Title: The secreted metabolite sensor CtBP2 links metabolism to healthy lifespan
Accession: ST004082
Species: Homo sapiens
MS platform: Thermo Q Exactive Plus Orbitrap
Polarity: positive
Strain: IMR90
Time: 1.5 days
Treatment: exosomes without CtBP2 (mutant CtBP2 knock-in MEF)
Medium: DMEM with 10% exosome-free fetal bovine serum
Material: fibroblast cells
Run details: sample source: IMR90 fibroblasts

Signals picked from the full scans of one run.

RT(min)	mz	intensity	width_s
11.10	277.102	4.2e4	7
11.10	132.958	3.2e4	5
11.10	152.969	1.6e4	22
11.11	371.604	2.5e4	7
11.13	88.021	3.6e4	5
11.13	249.155	1.4e4	16
11.15	268.562	2.7e4	5
11.15	132.958	2.1e4	3
11.15	237.054	2.1e4	8
11.15	394.127	1.4e4	6
11.16	194.117	2.5e4	411
11.16	504.179	1.4e4	7
11.16	166.986	1.2e4	36
11.18	219.097	2.7e4	5
11.19	221.577	1.3e4	4
11.20	251.123	4.9e4	5
11.22	261.144	1.5e4	6
11.22	141.091	1.2e4	2
11.23	399.779	4.7e4	5
11.23	599.165	2.3e4	5
11.26	460.676	9.2e4	5
11.29	314.582	2.4e4	8
11.30	87.080	3.7e4	36
11.30	132.958	2.2e4	2
11.30	141.091	1.4e4	6
11.31	118.086	1.2e5	21
11.31	467.684	1.6e4	6
11.32	252.107	4.2e4	5
11.33	192.086	3.3e4	6
11.34	220.081	2.1e4	6
11.37	113.060	1.2e4	6
11.37	659.984	4.5e4	23
11.37	475.682	2.8e4	5
11.38	481.700	4.4e4	6
11.38	141.091	1.5e4	10
11.39	482.690	2.4e4	6
11.39	132.958	2.4e4	2
11.41	268.102	1.9e4	7
11.44	69.113	4.6e4	47
11.44	488.708	3.3e4	6
11.45	132.958	3.3e4	3
11.45	422.122	1.4e4	6
11.46	193.049	1.9e4	5
11.46	385.090	1.7e4	6
11.46	496.195	1.3e4	7
11.49	478.185	2.3e4	6
11.50	533.705	6.7e4	6
11.51	182.995	3.2e4	10
11.51	170.980	2.8e4	17
11.51	152.969	2.0e4	4
11.51	540.713	2.0e4	6
11.53	400.144	9.9e4	5
11.53	496.687	3.0e4	6
11.53	141.091	1.5e4	8
11.55	152.969	1.7e4	2
11.58	168.979	1.1e5	19
11.60	554.729	2.3e4	6
11.60	548.711	2.1e4	6
11.62	132.958	4.2e4	8
11.62	555.718	1.9e4	6
11.64	168.979	7.3e4	3
11.64	561.736	3.0e4	6
11.65	562.216	1.5e4	8
11.67	238.038	7.6e4	9
11.67	541.703	1.4e4	10
11.69	118.086	1.2e5	15
11.69	170.980	2.5e4	8
11.69	122.974	2.0e4	6
11.69	163.976	1.3e4	27
11.69	168.979	9.1e4	9
11.69	164.984	6.1e4	6
11.69	196.974	2.0e4	11
11.69	178.963	1.3e4	7
11.71	489.679	2.4e4	7
11.71	141.091	1.3e4	6
11.72	87.080	3.4e4	6
11.74	569.716	3.0e4	5
11.74	249.155	1.4e4	15
11.75	136.953	3.7e4	16
11.75	118.942	1.2e4	10
11.75	132.958	3.6e4	4
11.75	170.979	2.6e4	4
11.75	182.958	1.7e4	19
11.75	164.948	1.5e4	4
11.77	141.091	1.4e4	5
11.79	562.726	1.4e4	7
11.81	344.133	2.8e4	6
11.82	328.138	3.7e4	6
11.82	87.080	3.3e4	5
11.83	168.979	8.4e4	9
11.83	132.958	3.9e4	8
11.84	569.734	1.5e4	6
11.84	113.060	1.3e4	16
11.88	164.037	1.5e4	16
11.88	141.091	1.4e4	6
11.89	562.708	1.7e4	7
11.91	113.060	1.2e4	4
11.92	622.729	1.5e4	5
11.95	469.105	3.0e4	9
11.96	141.091	1.6e4	6
12.01	293.134	1.4e4	6
12.02	118.086	1.2e5	17
12.02	132.958	3.6e4	4
12.02	148.973	1.6e4	7
12.04	169.086	1.2e4	9
12.06	295.113	1.3e4	5
12.06	113.060	1.2e4	9
12.07	455.089	1.4e4	8
12.08	132.958	4.2e4	6
12.09	141.091	1.2e4	3
12.10	118.086	1.2e5	3
12.13	532.187	1.3e5	6
12.15	118.086	1.2e5	4
12.15	169.086	1.3e4	10
12.15	99.044	1.2e4	62
12.16	132.958	3.3e4	3
12.16	294.118	2.6e4	6
12.17	499.116	2.1e4	12
12.17	152.969	1.5e4	5
12.18	113.060	1.2e4	7
12.20	381.100	9.6e4	13
12.22	164.984	7.2e4	26
12.22	181.987	6.7e4	193
12.22	184.995	2.4e4	16
12.22	205.987	1.7e4	18
12.24	277.102	1.5e4	18
12.25	293.134	2.8e4	6
12.26	282.118	7.6e4	8
12.27	192.050	1.9e4	11
12.28	113.059	1.3e4	4
12.29	61.028	7.4e4	2
12.30	132.958	4.2e4	5
12.30	180.979	3.0e4	36
12.30	162.968	1.9e4	28
12.30	515.110	1.3e4	11
12.33	168.979	1.1e5	27
12.34	118.086	1.2e5	10
12.35	252.573	1.9e4	12
12.36	113.059	1.2e4	5
12.40	294.118	4.5e4	6
12.42	132.958	5.3e4	5
12.42	232.004	2.6e4	5
12.44	409.070	3.1e4	6
12.44	432.165	1.7e4	7
12.45	118.086	1.3e5	16
12.45	148.042	7.1e4	6
12.45	74.096	5.7e4	203
12.45	141.091	1.4e4	5
12.45	216.030	1.3e4	7
12.46	132.958	3.3e4	5
12.46	425.044	1.4e4	5
12.46	442.155	1.2e4	7
12.48	113.059	1.2e4	7
12.52	167.013	3.5e4	68
12.53	65.060	1.3e5	88
12.54	69.113	5.0e4	55
12.57	69.112	1.2e4	12
12.58	141.091	1.5e4	6
12.58	113.059	1.3e4	4
12.59	182.958	1.7e4	2
12.59	152.969	1.5e4	9
12.66	524.171	1.3e4	8
12.68	516.185	3.2e4	7
12.68	424.168	2.8e4	6
12.68	482.197	2.6e4	6
12.69	513.708	9.3e4	7
12.69	532.154	7.0e4	5
12.69	528.192	2.2e4	6
12.69	355.105	1.5e4	7
12.70	118.086	1.2e5	8
12.70	113.059	1.2e4	2
12.71	514.210	4.2e4	7
12.76	113.060	1.3e4	13
12.79	69.113	4.5e4	5
12.79	169.086	1.3e4	8
12.82	513.192	1.3e4	5
12.83	141.091	1.6e4	23
12.84	148.060	2.7e4	2
12.85	272.131	1.3e4	7
12.89	168.979	1.1e5	15
12.89	164.984	8.2e4	3
12.89	182.995	3.2e4	4
12.89	184.995	2.3e4	6
12.89	178.963	1.5e4	7
12.90	87.080	3.8e4	114
12.92	290.141	2.5e4	6
12.95	201.102	1.3e4	356
12.96	113.059	1.2e4	2
12.97	118.086	1.2e5	14
12.99	132.958	6.5e4	5
12.99	164.948	2.6e4	6
12.99	104.963	2.4e4	7
12.99	152.969	2.4e4	6
12.99	118.942	1.6e4	6
12.99	106.964	1.4e4	9
13.00	308.064	1.8e4	7
13.02	132.958	3.4e4	3
13.02	170.979	2.6e4	9
13.02	163.976	1.4e4	24
13.03	136.953	3.3e4	8
13.03	180.979	2.7e4	17
13.03	196.974	1.7e4	9
13.03	586.221	7.6e4	7
13.04	194.048	1.1e5	7
13.06	132.958	3.5e4	3
13.09	176.037	1.2e4	12
13.11	74.096	4.9e4	3
13.11	132.958	4.2e4	3
13.15	118.086	1.2e5	3
13.16	470.143	6.1e4	8
13.16	141.091	1.6e4	19
13.18	90.948	1.9e4	4
13.20	168.979	8.9e4	27
13.22	118.086	1.2e5	7
13.25	157.086	1.5e4	201
13.26	132.958	2.7e4	2
13.26	152.969	1.3e4	5
13.26	113.059	1.2e4	3
13.29	113.060	1.2e4	3
13.32	132.958	4.6e4	7
13.32	118.942	1.3e4	3
13.37	141.091	1.5e4	7
13.45	152.969	1.2e4	5
13.46	284.079	5.4e4	20
13.48	113.060	1.3e4	5
13.49	141.091	1.4e4	11
13.50	132.958	4.8e4	3
13.55	152.969	1.8e4	6
13.56	118.086	1.2e5	25
13.56	168.979	9.8e4	30
13.56	182.958	1.5e4	12
13.56	163.976	1.2e4	10
13.58	99.044	1.2e4	8
13.59	113.060	1.3e4	5
13.60	132.958	3.8e4	3
13.65	166.986	1.2e4	67
13.65	137.029	1.2e4	20
13.67	391.283	2.7e4	438
13.69	132.958	4.2e4	3
13.71	215.128	2.0e4	408
13.71	141.091	1.6e4	7
13.71	113.060	1.2e4	5
13.75	118.086	1.3e5	3
13.78	113.059	1.2e4	2
13.80	132.958	3.5e4	3
13.82	132.958	3.6e4	4
13.82	141.091	1.4e4	7
13.82	113.060	1.2e4	6
13.83	167.013	3.1e4	33
13.86	99.044	1.3e4	55
13.87	141.091	1.7e4	25
13.88	659.984	5.6e4	66
13.88	152.969	1.7e4	15
13.91	157.086	1.4e4	154
13.92	69.113	5.4e4	77
13.93	132.958	3.3e4	3
13.93	182.995	3.3e4	8
13.93	178.963	1.3e4	31
13.96	69.113	4.7e4	3
13.96	113.060	1.5e4	9
13.98	74.096	5.5e4	53
13.98	77.023	1.9e4	360
14.00	132.958	3.2e4	5
14.01	164.984	3.3e4	4
14.01	170.979	2.5e4	33
14.04	148.060	1.7e4	3
14.05	644.010	1.6e4	90
14.05	147.076	1.2e4	2
14.05	113.060	1.2e4	11
14.08	118.086	1.2e5	10
14.10	69.113	5.2e4	23
14.12	132.958	6.6e4	2
14.12	122.974	2.3e4	3
14.12	104.963	2.0e4	2
14.12	162.969	1.6e4	8
14.12	118.942	1.4e4	2
14.12	106.964	1.4e4	5
14.16	111.011	1.6e4	353
14.17	118.086	1.2e5	3
14.20	65.060	1.2e5	27
14.22	168.979	9.9e4	6
14.22	164.984	7.4e4	16
14.23	132.958	5.1e4	3
14.26	112.023	1.1e5	3
14.28	92.016	4.0e4	3
14.29	132.958	2.8e4	8
14.30	489.997	1.4e4	10
14.30	141.091	1.3e4	5
14.31	224.128	2.4e4	410
14.31	219.046	1.1e5	6
14.32	92.016	5.2e4	5
14.32	731.047	2.4e4	10
14.32	249.155	1.9e4	12
14.32	328.066	1.5e4	6
14.32	111.024	1.4e4	7
14.34	118.086	1.3e5	3
14.34	111.026	2.8e4	8
14.37	118.086	1.3e5	7
14.41	87.080	3.8e4	44
14.41	141.091	1.4e4	4
14.42	132.958	2.8e4	6
14.43	126.022	2.7e4	91
14.44	65.060	1.1e5	2
14.46	168.979	7.5e4	8
14.46	667.086	2.7e4	205
14.47	118.086	1.2e5	6
14.47	69.113	5.3e4	7
14.47	113.060	1.2e4	4
14.49	65.060	1.1e5	3
14.50	141.091	1.5e4	5
14.51	113.059	1.2e4	2
14.52	168.979	6.2e4	6
14.52	132.958	2.6e4	6
14.52	170.980	1.8e4	6
14.52	69.112	1.4e4	4
14.53	152.969	1.3e4	6
14.55	69.113	5.2e4	2
14.56	65.060	1.2e5	6
14.59	74.096	5.5e4	36
14.62	87.080	3.8e4	20
14.62	69.112	1.4e4	12
14.63	118.086	1.3e5	7
14.64	137.029	1.2e4	7
14.65	74.096	5.5e4	15
14.66	168.979	9.3e4	4
14.66	132.958	4.8e4	3
14.66	136.953	4.1e4	4
14.66	170.980	2.8e4	3
14.66	191.972	2.1e4	8
14.66	164.948	1.9e4	3
14.66	162.969	1.7e4	4
14.66	104.963	1.5e4	4
14.66	90.948	1.5e4	3
14.66	163.976	1.4e4	39
14.71	169.086	1.2e4	5
14.72	65.060	1.3e5	29
14.73	132.958	2.7e4	3
14.74	152.969	1.4e4	2
14.75	118.086	1.1e5	2
14.76	168.979	1.2e5	5
14.76	184.995	2.5e4	4
14.76	182.958	2.2e4	3
14.76	154.964	1.7e4	3
14.76	166.986	1.6e4	5
14.76	172.975	1.3e4	9
14.78	69.113	5.4e4	15
14.78	141.091	1.6e4	22
14.82	205.143	2.1e4	490
14.83	132.958	4.1e4	2
14.83	152.969	1.4e4	4
14.83	118.942	1.2e4	3
14.84	69.113	5.3e4	19
14.91	152.969	1.8e4	2
14.95	118.086	1.3e5	21
14.95	152.969	1.7e4	5
14.97	113.060	1.4e4	3
15.02	113.060	1.2e4	2
15.03	213.026	1.5e4	9
15.04	74.096	5.2e4	11
15.04	182.995	3.4e4	5
15.05	425.044	1.3e4	10
15.06	65.060	1.1e5	3
15.06	113.059	1.3e4	4
15.08	132.958	2.4e4	3
15.13	118.086	1.1e5	3
15.14	69.113	5.3e4	13
15.15	141.091	1.5e4	21
15.16	132.958	2.5e4	5
15.17	87.080	3.9e4	45
15.20	132.958	3.3e4	2
15.20	113.060	1.5e4	4
15.20	152.969	1.3e4	2
15.24	69.113	4.8e4	3
15.25	168.979	5.2e4	4
15.28	118.086	1.2e5	5
15.31	69.113	5.4e4	13
15.35	115.075	1.5e4	356
15.37	132.958	3.1e4	5
15.39	167.013	3.4e4	30
15.39	427.153	1.3e4	23
15.39	166.986	1.2e4	39
15.40	74.096	5.3e4	16
15.41	69.113	5.1e4	6
15.41	113.060	1.3e4	8
15.44	113.060	1.3e4	6
15.46	659.984	6.4e4	12
15.46	132.958	4.6e4	3
15.47	99.044	1.3e4	71
15.48	201.112	1.7e4	436
15.51	170.979	2.1e4	4
15.51	644.010	1.8e4	107
15.52	65.060	1.3e5	12
15.52	218.138	1.6e4	125
15.53	118.086	1.2e5	9
15.56	113.060	1.3e4	7
15.57	168.979	8.0e4	7
15.57	196.974	1.9e4	3
15.58	69.113	5.3e4	8
15.59	624.033	1.9e4	350
15.66	141.091	1.6e4	25
